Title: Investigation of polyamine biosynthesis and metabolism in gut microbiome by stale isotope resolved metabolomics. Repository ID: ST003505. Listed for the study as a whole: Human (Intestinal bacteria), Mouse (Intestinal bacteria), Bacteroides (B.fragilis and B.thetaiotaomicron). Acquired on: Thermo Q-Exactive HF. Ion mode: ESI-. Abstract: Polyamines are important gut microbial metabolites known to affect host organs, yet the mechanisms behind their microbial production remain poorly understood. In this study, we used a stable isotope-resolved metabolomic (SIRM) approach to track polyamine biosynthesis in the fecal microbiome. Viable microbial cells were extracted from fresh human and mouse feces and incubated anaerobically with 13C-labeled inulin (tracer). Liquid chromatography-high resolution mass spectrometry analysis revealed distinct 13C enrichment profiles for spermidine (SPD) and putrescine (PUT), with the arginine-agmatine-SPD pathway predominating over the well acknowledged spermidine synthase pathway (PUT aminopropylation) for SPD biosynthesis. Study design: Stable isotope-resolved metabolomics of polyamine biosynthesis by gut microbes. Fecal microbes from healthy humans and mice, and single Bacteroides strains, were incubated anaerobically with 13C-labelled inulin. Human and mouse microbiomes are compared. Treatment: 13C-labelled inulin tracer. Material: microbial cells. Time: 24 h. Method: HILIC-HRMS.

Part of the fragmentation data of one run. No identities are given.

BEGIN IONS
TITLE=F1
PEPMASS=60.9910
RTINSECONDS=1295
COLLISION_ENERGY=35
50.7267 100
END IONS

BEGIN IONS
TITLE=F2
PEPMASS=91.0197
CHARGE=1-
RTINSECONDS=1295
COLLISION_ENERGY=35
87.4252 100
60.8701 95
END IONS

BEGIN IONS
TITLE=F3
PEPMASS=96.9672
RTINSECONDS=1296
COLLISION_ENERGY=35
78.9568 100
96.9673 18
END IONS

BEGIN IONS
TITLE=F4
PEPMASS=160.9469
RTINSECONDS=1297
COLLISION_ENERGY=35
60.9911 100
72.9676 46
61.9862 7
END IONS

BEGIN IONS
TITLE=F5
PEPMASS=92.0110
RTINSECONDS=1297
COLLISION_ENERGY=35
62.1579 100
52.4868 85
END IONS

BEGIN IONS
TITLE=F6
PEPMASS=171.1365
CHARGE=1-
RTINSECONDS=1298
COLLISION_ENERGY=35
146.5406 100
115.5456 95
126.5698 94
88.5469 92
114.5937 89
104.8909 89
128.6172 83
63.1735 80
56.9988 79
END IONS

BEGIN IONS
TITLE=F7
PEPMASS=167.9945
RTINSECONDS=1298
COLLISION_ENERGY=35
72.5016 100
83.6283 87
141.2621 82
59.5239 81
166.0224 79
69.1299 79
74.5477 79
115.2255 78
60.8665 70
59.6230 66
END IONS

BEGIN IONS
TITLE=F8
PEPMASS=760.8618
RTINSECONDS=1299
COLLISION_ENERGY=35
604.0674 100
89.0983 80
104.1359 77
98.0451 75
126.0763 74
103.0431 74
68.0737 69
END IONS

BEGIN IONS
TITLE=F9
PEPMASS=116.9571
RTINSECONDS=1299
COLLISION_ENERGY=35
75.3127 100
79.4493 97
60.7222 89
70.3823 88
71.3163 85
76.9864 82
76.9760 80
84.0599 80
52.6102 76
END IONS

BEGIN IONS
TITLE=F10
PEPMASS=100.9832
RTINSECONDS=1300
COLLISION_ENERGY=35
57.9527 100
83.1507 100
71.9179 96
71.6207 93
51.0037 76
51.4393 75
END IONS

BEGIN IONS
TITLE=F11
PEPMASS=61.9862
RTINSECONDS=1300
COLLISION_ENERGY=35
60.9911 100
61.9863 20
61.9943 3
END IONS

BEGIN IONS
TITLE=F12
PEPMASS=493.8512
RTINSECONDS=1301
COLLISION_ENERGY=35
172.0800 100
192.4412 82
162.1420 82
80.8219 74
67.6280 74
65.0109 70
50.7068 66
END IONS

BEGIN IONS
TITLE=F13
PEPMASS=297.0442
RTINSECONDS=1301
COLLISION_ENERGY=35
149.0071 100
297.0448 87
264.9820 65
281.0133 28
282.0142 6
282.9929 5
265.9811 5
150.0068 4
END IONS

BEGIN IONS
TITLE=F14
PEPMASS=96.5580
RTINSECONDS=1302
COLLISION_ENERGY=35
74.1936 100
71.4776 79
64.7397 79
79.4980 76
62.3627 69
50.3021 69
66.1613 68
END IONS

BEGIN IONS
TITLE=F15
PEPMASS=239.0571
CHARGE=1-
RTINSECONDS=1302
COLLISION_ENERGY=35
81.6831 100
161.5969 84
59.9916 81
85.2602 76
79.2571 75
68.9920 72
53.4008 65
END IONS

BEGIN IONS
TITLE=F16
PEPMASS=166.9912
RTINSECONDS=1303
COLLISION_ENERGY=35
68.9936 100
166.9913 17
END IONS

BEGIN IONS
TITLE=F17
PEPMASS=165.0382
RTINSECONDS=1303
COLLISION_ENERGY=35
94.0974 100
107.3578 92
59.9244 83
57.8079 81
87.3220 77
100.1873 76
53.1772 72
END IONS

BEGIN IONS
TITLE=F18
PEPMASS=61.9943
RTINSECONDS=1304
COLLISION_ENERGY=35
54.2962 100
50.9739 93
51.8891 92
59.8644 92
56.7097 91
END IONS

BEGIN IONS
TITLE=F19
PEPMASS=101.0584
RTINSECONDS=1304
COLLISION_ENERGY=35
56.5315 100
62.6137 99
63.3165 96
81.4674 92
END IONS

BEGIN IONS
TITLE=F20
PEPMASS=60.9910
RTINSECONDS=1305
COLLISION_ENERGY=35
52.3655 100
59.3483 99
55.7472 95
53.7726 94
56.3238 94
57.5703 93
54.3944 85
54.4761 84
58.7766 84
59.3026 79
58.5866 79
55.2156 79
52.8469 77
50.8981 68
END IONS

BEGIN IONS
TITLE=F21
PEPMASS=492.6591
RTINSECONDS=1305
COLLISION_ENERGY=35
351.3548 100
113.4539 97
236.6268 88
136.3457 87
100.0942 82
72.4571 81
117.5692 81
62.9516 79
128.2007 77
64.5459 76
74.3291 68
56.1580 68
58.4424 62
END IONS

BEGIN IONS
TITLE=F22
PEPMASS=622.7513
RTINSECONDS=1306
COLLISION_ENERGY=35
377.2876 100
105.9919 74
END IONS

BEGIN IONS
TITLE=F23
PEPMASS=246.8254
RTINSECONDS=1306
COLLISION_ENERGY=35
186.9927 100
132.0008 100
108.9828 93
93.0960 89
59.9312 87
58.9446 74
END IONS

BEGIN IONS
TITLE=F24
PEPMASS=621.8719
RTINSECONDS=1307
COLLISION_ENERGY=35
383.6888 100
433.8726 98
199.0322 91
79.9916 83
END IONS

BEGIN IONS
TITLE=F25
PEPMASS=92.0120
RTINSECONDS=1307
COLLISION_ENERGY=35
60.9475 100
END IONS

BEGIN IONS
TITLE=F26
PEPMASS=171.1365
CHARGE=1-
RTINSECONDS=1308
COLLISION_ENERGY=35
88.9007 100
157.0853 98
66.9145 90
61.9810 84
END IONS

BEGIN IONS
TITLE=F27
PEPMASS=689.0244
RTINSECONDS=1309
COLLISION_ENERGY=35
544.9922 100
555.0044 89
463.4633 79
453.8040 77
148.1591 73
69.8849 68
65.9800 64
50.8982 57
END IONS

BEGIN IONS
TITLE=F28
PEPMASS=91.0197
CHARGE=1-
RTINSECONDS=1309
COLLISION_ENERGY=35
67.8201 100
56.1766 99
80.3708 96
81.3906 94
62.9872 93
56.5499 88
59.9109 88
57.2699 83
END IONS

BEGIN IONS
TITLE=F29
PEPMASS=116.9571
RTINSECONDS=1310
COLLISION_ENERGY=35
84.3632 100
99.2975 98
56.2436 86
64.4754 83
106.9012 83
52.0735 83
59.7283 82
59.2401 75
END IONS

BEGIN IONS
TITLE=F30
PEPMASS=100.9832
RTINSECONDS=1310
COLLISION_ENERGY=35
56.9938 100
60.9911 42
END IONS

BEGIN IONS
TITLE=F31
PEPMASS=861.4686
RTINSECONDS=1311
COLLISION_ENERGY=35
97.0142 100
427.7187 92
109.8777 86
589.3481 84
79.1080 76
END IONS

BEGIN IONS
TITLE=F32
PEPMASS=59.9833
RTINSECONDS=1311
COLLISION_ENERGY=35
55.6250 100
54.3557 82
END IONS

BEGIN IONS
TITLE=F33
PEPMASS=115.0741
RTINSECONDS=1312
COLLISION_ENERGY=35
106.2355 100
77.5249 98
102.6674 95
63.0379 81
END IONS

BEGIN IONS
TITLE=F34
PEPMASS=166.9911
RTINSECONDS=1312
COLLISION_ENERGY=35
127.2908 100
105.8956 95
154.3067 93
80.4935 76
58.3107 72
END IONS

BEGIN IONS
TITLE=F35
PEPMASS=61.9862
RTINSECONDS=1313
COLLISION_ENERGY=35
56.1273 100
END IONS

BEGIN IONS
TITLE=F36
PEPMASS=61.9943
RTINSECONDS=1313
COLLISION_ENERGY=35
60.9910 100
61.9862 21
61.9943 3
END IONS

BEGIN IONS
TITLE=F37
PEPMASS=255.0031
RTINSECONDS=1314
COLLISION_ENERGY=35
101.0913 100
180.0524 99
80.9044 93
157.0820 90
221.8519 85
108.9472 84
END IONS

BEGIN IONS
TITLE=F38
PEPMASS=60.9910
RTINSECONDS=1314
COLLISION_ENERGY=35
55.4700 100
52.8618 98
55.8636 91
52.5517 90
51.2416 89
54.3755 86
55.0949 85
57.3727 85
53.3501 85
54.5169 83
52.6494 83
53.0257 83
52.2411 83
57.8715 82
51.0934 81
55.9882 79
51.9506 78
END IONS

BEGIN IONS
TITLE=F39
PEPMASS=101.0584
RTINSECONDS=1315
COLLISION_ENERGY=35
56.9938 100
101.0584 43
60.9909 15
68.0699 8
END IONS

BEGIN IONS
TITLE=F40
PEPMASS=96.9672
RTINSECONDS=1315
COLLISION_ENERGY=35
54.5194 100
71.1658 99
END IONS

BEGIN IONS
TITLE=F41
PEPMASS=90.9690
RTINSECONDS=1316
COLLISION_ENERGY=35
81.2974 100
61.7577 99
71.5391 99
END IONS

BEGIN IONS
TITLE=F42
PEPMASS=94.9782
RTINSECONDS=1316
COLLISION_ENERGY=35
76.5338 100
80.3047 99
75.4535 94
72.6431 93
88.6666 86
57.7826 82
69.0988 80
51.3583 75
67.5699 73
END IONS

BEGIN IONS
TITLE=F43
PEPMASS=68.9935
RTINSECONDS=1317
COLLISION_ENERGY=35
68.9936 100
57.9571 1
END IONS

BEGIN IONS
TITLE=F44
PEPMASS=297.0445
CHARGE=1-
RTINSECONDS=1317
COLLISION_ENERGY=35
197.9175 100
95.0785 88
116.1315 87
79.8723 85
252.2507 82
116.0937 76
END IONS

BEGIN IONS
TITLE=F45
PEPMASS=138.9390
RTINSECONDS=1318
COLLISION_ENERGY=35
76.0952 100
71.4311 95
66.2718 92
57.1124 87
END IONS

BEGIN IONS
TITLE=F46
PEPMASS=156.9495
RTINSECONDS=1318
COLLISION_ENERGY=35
126.8857 100
93.8115 93
139.3567 91
111.4417 89
63.5129 87
90.9577 77
84.5550 76
END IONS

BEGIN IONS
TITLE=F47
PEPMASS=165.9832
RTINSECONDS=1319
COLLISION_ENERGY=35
153.3629 100
127.7913 100
91.6689 93
66.3636 93
61.4930 92
79.2383 89
107.7642 87
END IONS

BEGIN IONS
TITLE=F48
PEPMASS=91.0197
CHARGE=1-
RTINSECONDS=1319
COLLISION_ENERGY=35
74.9885 100
91.0198 32
75.9600 6
59.9652 5
75.9881 4
END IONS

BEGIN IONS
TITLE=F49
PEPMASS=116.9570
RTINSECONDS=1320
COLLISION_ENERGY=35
89.8928 100
55.4279 99
65.8336 94
END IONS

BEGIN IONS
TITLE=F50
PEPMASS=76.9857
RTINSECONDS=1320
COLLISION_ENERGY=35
56.3084 100
59.7442 83
62.6161 80
END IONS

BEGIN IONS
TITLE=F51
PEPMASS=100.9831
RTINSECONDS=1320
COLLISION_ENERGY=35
56.9938 100
60.9910 37
72.9909 3
END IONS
